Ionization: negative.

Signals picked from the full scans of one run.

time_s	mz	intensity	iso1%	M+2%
539	277.057	1.9e5	-	-
539	382.081	1.9e5	27	-
539	135.025	1.8e5	-	-
539	419.068	1.8e5	-	-
539	88.988	1.5e5	-	-
539	98.025	1.5e5	-	-
539	238.979	1.4e5	-	-
539	247.047	9.9e4	-	-
539	379.034	7.8e4	-	-
539	155.994	7.4e4	-	-
539	426.071	7.2e4	-	-
539	171.030	7.1e4	-	-
539	158.010	6.7e4	-	-
539	123.902	6.3e4	-	-
539	397.044	5.9e4	-	-
539	406.045	5.6e4	-	-
539	398.059	5.4e4	-	-
539	313.005	5.2e4	-	-
539	279.070	4.9e4	-	-
539	235.171	4.8e4	-	-
539	305.072	4.7e4	-	-
539	277.038	4.3e4	-	-
539	487.095	4.2e4	-	-
539	344.045	4.0e4	-	-
539	331.080	4.0e4	-	-
540	408.060	3.3e5	-	-
540	351.075	1.9e5	-	-
540	409.081	1.4e5	-	-
540	380.049	8.3e4	-	-
541	245.031	5.1e5	14	-
541	409.044	2.8e5	15	-
541	334.060	2.4e5	-	-
541	203.021	1.9e5	-	-
541	201.041	1.5e5	-	-
541	212.021	1.5e5	-	-
541	381.049	1.4e5	-	-
541	188.021	1.1e5	-	-
541	381.085	1.1e5	-	-
541	235.046	1.0e5	-	-
541	384.051	9.5e4	-	-
541	118.999	9.1e4	-	-
541	408.048	8.2e4	-	-
541	333.064	7.7e4	-	-
541	153.020	6.9e4	-	-
541	333.028	6.6e4	-	-
541	405.030	5.8e4	-	-
541	538.084	5.1e4	-	-
541	378.050	4.6e4	-	-
541	320.033	4.5e4	-	-
541	191.090	4.4e4	-	-
541	397.081	4.2e4	-	-
541	495.081	3.9e4	-	-
542	138.020	1.1e5	-	-
542	397.026	8.0e4	-	-
542	363.057	7.8e4	-	-
542	126.020	7.7e4	-	-
542	122.025	6.9e4	-	-
542	343.029	6.9e4	-	-
542	83.025	5.8e4	-	-
542	337.090	5.3e4	-	-
542	233.155	5.3e4	-	-
542	344.032	4.5e4	-	-
542	425.075	4.1e4	-	-
544	339.058	4.3e5	8	-
544	119.035	2.8e5	-	-
544	341.074	2.8e5	6	11
544	232.984	1.7e5	-	-
544	321.081	1.4e5	-	-
544	330.048	1.3e5	29	-
544	371.084	1.2e5	-	-
544	191.039	1.2e5	-	-
544	211.035	8.6e4	-	-
544	425.087	8.5e4	-	-
544	234.981	7.4e4	-	-
544	698.084	6.5e4	37	-
544	444.974	6.4e4	-	-
544	378.074	5.8e4	-	-
544	329.033	5.6e4	-	-
544	465.070	5.6e4	-	-
544	409.064	5.5e4	-	-
544	407.029	5.3e4	-	-
544	276.073	4.8e4	-	-
544	587.050	4.7e4	-	-
544	377.018	4.1e4	-	-
544	422.065	4.0e4	-	-
545	389.035	1.7e5	-	-
545	327.034	1.2e5	-	-
545	409.009	4.3e4	-	-
545	201.022	5.6e5	-	-
545	348.064	5.0e5	-	-
545	148.034	4.2e5	-	-
545	392.065	3.7e5	35	-
545	390.037	3.5e5	-	-
545	363.039	3.1e5	-	-
545	278.999	2.6e5	-	-
545	347.027	2.3e5	25	-
545	382.064	2.3e5	-	-
545	379.070	1.8e5	-	-
545	461.076	1.7e5	-	-
545	345.028	1.7e5	-	-
545	407.046	1.5e5	-	-
545	389.054	1.3e5	-	-
545	429.049	1.2e5	-	-
545	233.067	1.1e5	-	-
545	251.078	1.0e5	-	-
545	402.050	9.8e4	-	-
545	278.003	9.4e4	-	-
545	382.552	9.2e4	-	-
545	266.060	9.1e4	-	-
545	373.059	8.5e4	-	-
545	335.009	8.3e4	-	-
545	302.052	7.6e4	-	-
545	421.064	7.4e4	-	-
545	391.000	6.7e4	-	-
545	229.000	6.7e4	-	-
545	391.069	6.3e4	-	-
546	392.053	4.3e5	-	-
546	361.023	4.3e5	19	-
546	360.028	1.6e5	-	-
546	479.086	1.4e5	-	-
547	218.031	5.0e5	-	-
547	255.234	3.6e5	-	-
547	390.049	3.3e5	18	-
547	210.034	2.8e5	-	-
547	449.075	2.6e5	-	-
547	347.061	1.9e5	-	-
547	322.022	1.3e5	-	-
547	448.079	1.2e5	-	-
547	507.080	1.2e5	-	-
547	544.070	1.1e5	-	-
547	397.065	9.1e4	-	-
547	356.032	8.8e4	-	-
547	435.094	8.6e4	-	-
548	662.105	4.5e5	25	-
548	540.054	3.0e5	34	-
548	551.071	4.4e4	-	-
548	300.040	3.9e5	-	-
548	157.124	3.5e5	-	-
548	346.048	1.9e5	-	-
548	445.080	1.7e5	-	-
548	277.145	1.6e5	-	-
548	441.089	1.6e5	-	-
550	165.020	3.1e5	-	-
550	386.113	3.0e5	-	-
550	373.029	2.7e5	-	-
550	350.884	2.5e5	-	-
550	357.028	2.3e5	-	-
550	394.068	1.9e5	-	-
551	519.097	6.4e4	25	-
551	372.031	3.0e5	-	-
551	362.051	2.3e5	-	-
551	435.079	2.2e5	-	-
552	417.046	4.3e4	-	-
552	321.047	2.5e5	-	-
552	436.025	2.2e5	-	-
554	359.014	4.9e4	-	-
554	441.073	2.5e5	-	-
555	374.052	4.7e5	-	-
557	351.023	7.0e4	-	-
557	377.009	4.0e4	-	-
557	359.027	4.0e5	-	-
557	392.037	3.7e5	-	-
558	533.060	2.1e5	-	-
558	532.063	6.3e4	-	-
558	390.018	6.0e4	-	-
558	573.018	5.5e4	-	-
558	587.029	4.9e4	-	-
558	391.012	4.7e4	-	-
559	557.060	1.0e5	-	-
559	352.084	5.5e4	-	-
559	577.034	4.9e4	-	-
561	359.063	9.3e4	-	-
561	551.035	7.0e4	-	-
561	579.042	4.0e4	-	-
561	421.098	5.5e5	14	4
561	571.056	3.2e5	14	-
562	381.026	7.1e4	-	-
562	352.038	6.4e4	-	-
562	358.865	5.8e4	-	-
563	361.059	3.5e5	10	-
564	418.094	9.0e4	-	-
564	231.063	4.0e5	-	-
567	542.065	7.7e4	-	-
567	423.080	4.6e4	-	-
569	375.015	4.1e5	-	-
569	315.013	2.7e5	-	-
570	543.062	1.4e5	-	-
570	351.238	1.3e5	-	-
570	394.018	9.7e4	-	-
570	454.090	7.1e4	-	-
570	526.074	6.6e4	-	-
570	438.024	5.9e4	-	-
570	292.068	4.3e4	-	-
570	455.086	3.9e5	14	-
570	386.114	2.9e5	-	-
570	346.048	2.6e5	-	-
571	359.021	1.5e5	-	-
571	335.044	1.1e5	-	-
571	682.135	8.2e4	-	-
571	536.079	8.2e4	-	-
